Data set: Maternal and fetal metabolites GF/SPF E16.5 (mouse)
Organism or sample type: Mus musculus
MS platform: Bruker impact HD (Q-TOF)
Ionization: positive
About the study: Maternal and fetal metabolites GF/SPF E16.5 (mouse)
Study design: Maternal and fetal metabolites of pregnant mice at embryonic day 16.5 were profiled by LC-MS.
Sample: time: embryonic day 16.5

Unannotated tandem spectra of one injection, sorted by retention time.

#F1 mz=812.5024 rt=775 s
M/Z                   Relative intensity
===========================================
146.9827              12
167.9789              7
184.0728              69
185.0748              6
185.9911              7
349.2085              8
463.2221              3
501.2574              3
506.2733              3
528.2463              4
529.2530              4
549.4763              4
571.4677              6
623.4983              10
623.5447              4
624.4949              8
625.5031              5
627.5356              4
628.5519              4
674.5313              4
675.5365              3
695.4620              11
696.4650              5
703.0582              4
754.4653              3
754.5305              17
755.5388              8
757.5465              5
771.4944              4
786.1108              3
808.5053              7
808.5900              8
809.5171              7
809.5922              17
810.5825              5
812.5119              100

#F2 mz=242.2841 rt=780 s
M/Z                   Relative intensity
===========================================
163.8632              9
164.2091              7
197.9882              7
200.1438              7
242.2878              100

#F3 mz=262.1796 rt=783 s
M/Z                   Relative intensity
===========================================
90.9764               4
120.0784              4
123.1146              4
128.9650              3
143.0704              3
144.0858              3
161.0951              4
172.1318              3
189.0893              6
199.8828              3
205.1051              4
220.1327              3
220.1642              2
220.8807              5
235.8885              3
237.9892              7
244.0701              4
245.1328              4
251.9078              4
255.2698              4
260.1530              3
262.1769              100

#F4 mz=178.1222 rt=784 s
M/Z                   Relative intensity
===========================================
119.0521              27
133.9733              6
135.9273              15
151.0855              6
155.9327              5
156.9411              10
171.9433              8
178.1237              100

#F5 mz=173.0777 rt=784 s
M/Z                   Relative intensity
===========================================
95.0850               8
130.0664              13
131.9271              8
173.0758              100

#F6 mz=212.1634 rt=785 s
M/Z                   Relative intensity
===========================================
85.9370               11
86.0933               8
130.0856              100
164.8090              5
170.1949              15
171.1912              8
172.0896              5
196.1191              5
212.1657              84

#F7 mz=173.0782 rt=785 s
M/Z                   Relative intensity
===========================================
155.0600              5
173.0753              100

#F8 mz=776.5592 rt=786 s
M/Z                   Relative intensity
===========================================
121.0980              9
145.1013              6
146.9820              28
149.1362              6
171.1180              5
175.1316              6
184.0729              14
187.0139              5
187.1436              7
189.1382              5
294.3156              5
320.8055              6
385.2731              66
386.2765              18
392.2876              25
393.2945              14
445.2693              5
466.3318              6
508.2818              29
525.3612              6
538.5312              8
597.4859              22
599.4873              5
635.5451              17
636.5452              14
637.5573              7
652.4865              7
663.4914              6
694.0102              11
721.4777              17
722.4732              5
738.5098              6
753.5156              6
773.5123              12
774.5404              14
776.5628              100

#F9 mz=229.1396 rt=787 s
M/Z                   Relative intensity
===========================================
99.0800               9
119.9762              9
127.9631              6
129.9104              8
145.9547              18
148.0854              18
153.1370              8
163.9420              7
163.9659              13
164.9643              18
165.9648              15
186.9800              26
189.1101              8
211.1227              5
229.1393              100

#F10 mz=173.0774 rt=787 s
M/Z                   Relative intensity
===========================================
151.9460              9
173.0778              100

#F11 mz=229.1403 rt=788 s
M/Z                   Relative intensity
===========================================
90.9805               8
116.9488              5
120.9763              6
121.9620              7
129.9655              5
130.0856              5
141.1054              6
145.9528              5
146.0021              4
162.0079              4
163.9578              5
167.0655              5
181.9735              4
186.0414              5
186.9809              3
189.1131              9
211.1248              12
229.1396              100

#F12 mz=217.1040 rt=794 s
M/Z                   Relative intensity
===========================================
80.9474               18
98.9152               5
133.9317              6
135.9206              4
148.9306              5
156.9646              4
177.1133              7
192.9636              7
194.9626              4
217.1033              100

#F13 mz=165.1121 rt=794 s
M/Z                   Relative intensity
===========================================
75.9485               5
80.9438               15
82.9759               5
96.9221               7
100.9537              3
116.9516              5
119.9732              7
123.0808              6
123.0982              4
124.0859              32
143.0574              6
148.0892              15
149.0948              5
165.1126              100

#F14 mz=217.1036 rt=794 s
M/Z                   Relative intensity
===========================================
80.9475               20
90.9747               5
134.9266              9
135.9226              6
151.9365              4
153.9367              10
174.1081              3
174.9549              14
192.9689              15
217.1046              100

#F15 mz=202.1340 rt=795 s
M/Z                   Relative intensity
===========================================
80.9458               8
120.0585              69
132.9565              6
132.9840              13
133.9619              5
133.9934              6
135.9597              3
135.9892              15
143.0865              10
144.0638              8
161.9672              5
162.9123              12
179.9777              7
182.0446              10
197.9900              10
202.1330              100

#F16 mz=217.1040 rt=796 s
M/Z                   Relative intensity
===========================================
80.9489               49
107.0472              11
133.9310              37
135.0041              4
137.0916              5
149.9993              7
151.9451              18
153.9366              14
155.9351              8
172.0316              9
174.9573              14
176.9535              9
192.9676              6
193.9297              12
217.1053              100

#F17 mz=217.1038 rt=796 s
M/Z                   Relative intensity
===========================================
80.9479               34
83.0794               7
90.9750               3
104.0099              6
132.9972              7
133.9285              11
135.9273              5
145.9605              2
148.9363              2
151.9277              3
151.9427              5
158.9648              4
172.0797              4
174.9554              10
176.9069              6
178.9376              5
189.1362              6
192.9672              2
215.1246              5
217.1060              100

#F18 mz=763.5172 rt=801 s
M/Z                   Relative intensity
===========================================
101.0703              100
102.0737              3
102.1265              1
175.1413              1
184.0729              24
185.0732              4
186.0776              1
259.1760              1
330.2779              1
341.3080              2
588.5411              2
627.5342              12
628.5461              2
639.4955              2
759.5612              3
760.5800              6
761.5925              4
763.5259              7

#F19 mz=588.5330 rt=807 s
M/Z                   Relative intensity
===========================================
87.0402               3
95.0901               3
146.9990              2
158.9639              2
166.7955              1
181.0887              2
208.8838              1
217.1214              2
256.9826              3
258.8198              2
263.1617              2
288.7387              1
292.9434              2
295.1780              2
322.9940              2
328.1395              2
334.9539              1
336.1929              1
355.0899              1
395.1552              1
420.8318              1
504.9281              1
517.9108              3
525.2823              2
530.6744              3
539.8759              2
548.9795              1
564.9988              2
577.6606              2
584.3685              2
585.4310              1
585.5728              1
586.0817              2
586.2021              3
588.5344              100

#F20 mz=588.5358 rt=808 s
M/Z                   Relative intensity
===========================================
184.8881              3
193.1271              4
209.0780              3
222.8861              2
251.0934              3
254.1078              3
267.1228              4
303.1891              5
327.3310              4
353.2742              3
370.8954              3
382.1982              2
389.3404              3
390.9307              3
397.1803              3
406.0090              3
423.8926              2
445.1649              3
459.2870              3
478.7374              3
509.2994              3
528.2755              4
546.9274              2
546.9839              2
551.3067              1
573.6829              2
582.2444              2
584.2998              2
585.5386              5
586.5472              4
588.5364              100

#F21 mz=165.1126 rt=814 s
M/Z                   Relative intensity
===========================================
80.9484               5
83.0607               6
96.9247               7
124.0804              9
134.9843              4
135.9705              5
145.9498              6
147.9424              4
148.0841              17
149.0862              6
165.1105              100

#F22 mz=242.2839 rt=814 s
M/Z                   Relative intensity
===========================================
116.9932              14
143.9684              7
159.0716              11
160.0861              5
184.8704              14
184.8871              13
185.1149              8
205.1723              12
224.1127              12
224.1464              13
242.2853              100

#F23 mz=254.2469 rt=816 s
M/Z                   Relative intensity
===========================================
82.9462               85
95.0824               74
113.1336              71
115.9658              74
124.0455              38
148.0810              32
172.0925              74
196.2148              74
198.8596              65
202.0811              71
202.8977              100
207.9967              41
212.2407              91
237.1474              47
249.9610              53

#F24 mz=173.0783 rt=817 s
M/Z                   Relative intensity
===========================================
87.0402               5
101.0712              6
131.9255              4
132.0799              5
149.9390              5
167.9488              6
173.0770              100

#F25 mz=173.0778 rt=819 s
M/Z                   Relative intensity
===========================================
100.1091              10
148.9821              8
157.0759              8
173.0777              100

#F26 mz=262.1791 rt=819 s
M/Z                   Relative intensity
===========================================
82.9419               1
86.0537               2
127.0556              2
134.9983              3
177.9962              3
178.0852              3
186.0889              3
189.0742              1
193.1281              3
194.0065              6
198.9442              2
200.8552              1
206.1228              3
220.9634              2
244.1840              3
262.1796              100

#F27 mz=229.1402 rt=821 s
M/Z                   Relative intensity
===========================================
127.0362              7
129.9724              10
141.9766              6
145.9479              6
154.0827              4
163.9665              8
181.9765              13
184.8957              8
186.9828              11
187.1221              7
189.1123              7
201.1376              6
202.1056              5
211.1245              21
229.1389              100

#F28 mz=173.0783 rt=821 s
M/Z                   Relative intensity
===========================================
87.0419               8
103.0505              7
133.9276              7
141.0547              9
149.9381              13
173.0767              100

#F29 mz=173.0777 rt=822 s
M/Z                   Relative intensity
===========================================
90.9780               7
115.0741              6
130.0635              7
133.9284              5
148.9728              3
173.0791              100

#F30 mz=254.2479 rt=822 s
M/Z                   Relative intensity
===========================================
80.9466               21
125.1309              13
172.0994              11
172.1155              10
179.0672              5
186.9952              10
196.0665              6
196.1815              11
196.8635              19
212.2364              23
213.0531              11
213.2329              11
214.2397              9
254.2473              100
